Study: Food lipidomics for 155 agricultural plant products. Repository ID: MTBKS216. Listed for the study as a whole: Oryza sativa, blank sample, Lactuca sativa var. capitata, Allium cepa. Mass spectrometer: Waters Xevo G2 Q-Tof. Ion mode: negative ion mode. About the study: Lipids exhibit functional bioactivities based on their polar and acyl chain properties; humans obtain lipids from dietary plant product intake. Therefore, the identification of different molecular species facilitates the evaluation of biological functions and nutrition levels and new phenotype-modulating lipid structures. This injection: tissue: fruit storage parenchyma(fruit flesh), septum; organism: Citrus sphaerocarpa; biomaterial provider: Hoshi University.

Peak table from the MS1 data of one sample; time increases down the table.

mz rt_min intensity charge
755.5628 5.92 1.7e2 -
943.7173 5.92 1.4e2 -
825.6240 5.92 3.5e2 -
927.6746 5.92 3.2e2 -
915.6521 5.92 2.0e2 -
129.0214 5.92 2.0e2 -
405.0315 5.92 1.9e2 -
891.6792 5.93 4.6e2 -
731.6262 5.93 4.2e2 -
192.0286 5.93 3.6e2 -
101.9328 5.93 2.1e2 -
699.4944 5.93 4.6e2 -
762.6477 5.93 3.3e2 -
855.6344 5.93 2.8e2 -
106.0380 5.93 2.6e2 -
732.6150 5.93 2.5e2 -
913.6663 5.95 2.2e2 -
695.6312 5.95 5.7e2 -
897.6808 5.96 3.8e2 -
854.6137 5.96 3.1e2 -
107.0253 5.96 2.0e2 -
142.8863 5.96 1.8e2 -
978.7578 5.96 1.6e2 -
868.6183 5.96 1.0e2 -
121.0380 5.97 2.4e2 -
885.4759 5.97 1.6e2 -
860.6404 5.97 1.0e2 -
672.4746 5.98 5.7e2 -
930.7244 5.98 4.3e2 -
138.0186 5.98 1.1e2 -
921.6991 5.99 1.3e2 -
901.6574 6.00 5.8e2 -
142.8826 6.01 2.1e2 -
700.4936 6.01 1.5e2 -
771.3970 6.01 1.1e2 -
738.6700 6.01 2.3e2 -
898.6700 6.02 5.4e2 -
192.0180 6.02 5.2e2 -
847.6538 6.02 4.8e2 -
835.6333 6.02 4.4e2 -
931.7230 6.02 3.2e2 -
733.6315 6.02 2.9e2 -
344.1886 6.02 2.2e2 -
555.4452 6.02 2.0e2 -
192.0297 6.02 4.7e2 -
886.6683 6.02 3.9e2 -
926.5535 6.03 2.3e2 -
322.7123 6.03 3.2e2 -
320.7181 6.03 2.6e2 -
696.6612 6.03 1.7e2 -
734.4636 6.03 1.6e2 -
162.8943 6.03 1.1e2 -
847.6281 6.03 3.8e2 -
870.6178 6.03 2.6e2 -
920.6935 6.03 2.3e2 -
129.0194 6.03 1.8e2 -
925.6054 6.03 1.4e2 -
742.6680 6.04 4.5e2 -
732.6277 6.04 3.3e2 -
588.5136 6.04 2.5e2 1
713.6354 6.04 2.2e2 -
902.6576 6.04 2.9e2 -
106.0388 6.04 2.8e2 -
848.6506 6.04 2.6e2 -
743.6423 6.04 1.7e2 -
712.6505 6.04 1.6e2 -
159.9755 6.05 3.1e2 -
101.9360 6.05 2.7e2 -
856.6297 6.05 2.1e2 -
896.6404 6.05 1.7e2 -
760.6502 6.05 1.0e2 -
1040.6472 6.05 2.1e2 -
517.4623 6.05 5.7e2 -
839.6363 6.05 4.8e2 -
106.0424 6.05 2.5e2 -
148.0542 6.05 1.5e2 -
734.6266 6.05 1.1e2 -
693.4566 6.06 5.8e2 -
924.6004 6.06 3.6e2 -
898.6288 6.06 3.5e2 -
759.6495 6.06 3.3e2 -
173.0089 6.06 2.9e2 -
669.4512 6.06 4.5e2 -
703.4835 6.06 1.7e2 -
144.0569 6.06 1.3e2 -
838.6459 6.07 5.0e2 -
914.7395 6.07 2.5e2 1
853.6409 6.07 2.0e2 -
874.6687 6.07 3.7e2 -
320.7229 6.07 2.1e2 -
858.6565 6.08 5.3e2 -
517.4697 6.08 5.2e2 -
137.0355 6.08 1.6e2 -
894.6413 6.08 1.6e2 -
696.6561 6.08 4.2e2 -
862.6432 6.08 3.8e2 -
874.6920 6.08 2.0e2 -
187.9445 6.08 1.5e2 -
518.4652 6.08 3.4e2 -
875.6317 6.08 2.3e2 -
138.0180 6.08 1.1e2 -
889.6529 6.09 4.6e2 -
192.0210 6.09 4.0e2 -
899.6602 6.09 3.0e2 -
648.4889 6.09 2.8e2 -
761.6450 6.09 1.7e2 -
903.7377 6.09 2.1e2 -
115.0057 6.09 2.1e2 -
745.4771 6.09 2.1e2 -
696.4781 6.10 4.6e2 -
729.6336 6.10 4.1e2 -
142.8815 6.10 4.0e2 -
884.6747 6.10 6.0e2 -
162.8933 6.10 1.7e2 -
863.6448 6.11 5.8e2 -
898.6636 6.11 3.0e2 -
887.6532 6.11 1.8e2 -
758.4608 6.11 1.7e2 -
914.7316 6.11 5.0e2 -
696.6657 6.11 4.4e2 -
673.4788 6.11 3.3e2 -
719.4615 6.11 2.9e2 -
133.0141 6.11 5.5e2 -
173.0096 6.11 2.6e2 -
713.6452 6.12 5.1e2 -
587.5078 6.12 4.4e2 -
730.6349 6.12 3.2e2 -
122.0367 6.12 2.2e2 -
134.8937 6.12 1.8e2 -
144.8812 6.13 3.7e2 -
885.6988 6.13 2.1e2 -
142.8834 6.13 3.2e2 -
856.6334 6.14 6.0e2 -
884.6597 6.14 5.3e2 1
901.6692 6.14 2.0e2 -
827.6271 6.15 6.0e2 -
112.0143 6.15 1.2e2 -
322.7226 6.15 2.8e2 -
897.6916 6.15 1.7e2 -
882.6581 6.15 3.0e2 -
129.0188 6.15 1.7e2 -
106.0421 6.15 1.5e2 -
760.6402 6.16 2.2e2 -
708.6443 6.17 5.8e2 -
696.4642 6.18 4.8e2 -
123.0566 6.18 2.5e2 -
741.6463 6.18 1.5e2 -
569.5046 6.19 5.0e2 -
724.6450 6.19 4.9e2 -
746.6333 6.19 3.2e2 -
745.6398 6.19 2.1e2 -
869.6486 6.19 1.2e2 -
870.6384 6.20 4.0e2 -
669.4558 6.20 3.4e2 -
709.6506 6.21 5.8e2 -
672.4694 6.21 5.7e2 -
102.9310 6.21 3.6e2 -
945.7290 6.22 1.2e2 -
101.9351 6.23 9.9e1 -
900.7098 6.23 3.9e2 -
700.4987 6.23 1.2e2 -
772.6297 6.23 1.1e2 -
130.0412 6.24 2.8e2 -
925.6925 6.25 2.0e2 -
115.0031 6.26 1.6e2 -
318.7137 6.27 2.3e2 -
879.6716 6.28 3.4e2 -
144.8770 6.28 2.8e2 -
192.0139 6.28 1.4e2 -
878.6531 6.29 5.9e2 -
322.7194 6.29 5.3e2 -
852.6418 6.29 4.4e2 -
137.0370 6.29 1.4e2 -
945.7434 6.29 1.1e2 -
171.9443 6.30 2.0e2 -
673.4876 6.31 5.4e2 -
285.9390 6.31 1.9e2 -
670.4644 6.32 2.6e2 -
452.4612 6.32 2.2e2 -
101.9318 6.32 1.4e2 -
451.4591 6.33 4.2e2 -
693.4308 6.33 3.2e2 -
925.6276 6.33 2.2e2 -
1057.7596 6.33 1.2e2 -
477.4683 6.33 3.7e2 -
127.0485 6.33 2.3e2 -
599.4961 6.33 1.6e2 -
734.4511 6.33 1.4e2 -
129.0214 6.33 1.2e2 -
109.0421 6.34 4.4e2 -
173.0081 6.34 3.2e2 -
142.8807 6.34 2.2e2 -
134.0377 6.34 2.2e2 -
842.6515 6.34 2.3e2 -
324.7155 6.34 2.0e2 -
195.8144 6.34 1.4e2 -
873.6875 6.34 1.4e2 -
829.6456 6.34 3.3e2 -
574.4962 6.35 5.2e2 -
672.4626 6.35 5.2e2 -
